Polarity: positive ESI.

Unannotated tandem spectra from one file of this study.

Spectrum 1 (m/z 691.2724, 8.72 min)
MZ|int
691.2729|100

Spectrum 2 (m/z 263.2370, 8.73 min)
MZ|int
263.2370|100

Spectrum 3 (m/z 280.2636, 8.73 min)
MZ|int
280.2636|100

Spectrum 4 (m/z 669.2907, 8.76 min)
MZ|int
669.2908|100

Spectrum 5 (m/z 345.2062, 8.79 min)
MZ|int
345.2062|100

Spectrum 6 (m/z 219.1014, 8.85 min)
MZ|int
219.1013|100

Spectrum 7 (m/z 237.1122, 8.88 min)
MZ|int
237.1124|100

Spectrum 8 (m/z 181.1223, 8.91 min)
MZ|int
181.1223|100

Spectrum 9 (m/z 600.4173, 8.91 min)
MZ|int
600.4172|100
599.4100|24

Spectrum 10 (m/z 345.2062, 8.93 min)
MZ|int
345.2061|100

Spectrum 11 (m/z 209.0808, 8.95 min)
MZ|int
209.0808|100

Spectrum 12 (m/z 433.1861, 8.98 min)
MZ|int
433.1861|100

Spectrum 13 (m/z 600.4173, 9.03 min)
MZ|int
600.4171|100
599.4097|23

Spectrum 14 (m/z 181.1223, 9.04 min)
MZ|int
181.1223|100

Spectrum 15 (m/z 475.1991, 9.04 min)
MZ|int
475.1982|100

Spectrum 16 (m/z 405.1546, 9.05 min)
MZ|int
405.1547|100

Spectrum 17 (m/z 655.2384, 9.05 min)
MZ|int
655.2387|100

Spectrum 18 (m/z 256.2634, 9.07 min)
MZ|int
256.2635|100

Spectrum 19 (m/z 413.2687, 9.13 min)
MZ|int
413.2687|100

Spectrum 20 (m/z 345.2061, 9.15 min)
MZ|int
345.2061|100

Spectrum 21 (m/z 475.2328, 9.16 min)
MZ|int
475.2328|100

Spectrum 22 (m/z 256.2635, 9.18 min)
MZ|int
256.2635|100

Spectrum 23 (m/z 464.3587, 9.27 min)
MZ|int
464.3587|100

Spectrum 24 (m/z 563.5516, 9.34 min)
MZ|int
563.5516|100

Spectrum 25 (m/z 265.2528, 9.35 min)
MZ|int
265.2530|100

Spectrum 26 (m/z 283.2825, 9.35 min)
MZ|int
282.2797|100
283.2826|20

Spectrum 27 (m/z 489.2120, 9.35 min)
MZ|int
489.2124|100

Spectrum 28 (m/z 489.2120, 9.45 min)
MZ|int
489.2121|100

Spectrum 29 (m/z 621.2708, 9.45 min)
MZ|int
621.2711|100

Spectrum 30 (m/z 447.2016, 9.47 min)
MZ|int
447.2015|100
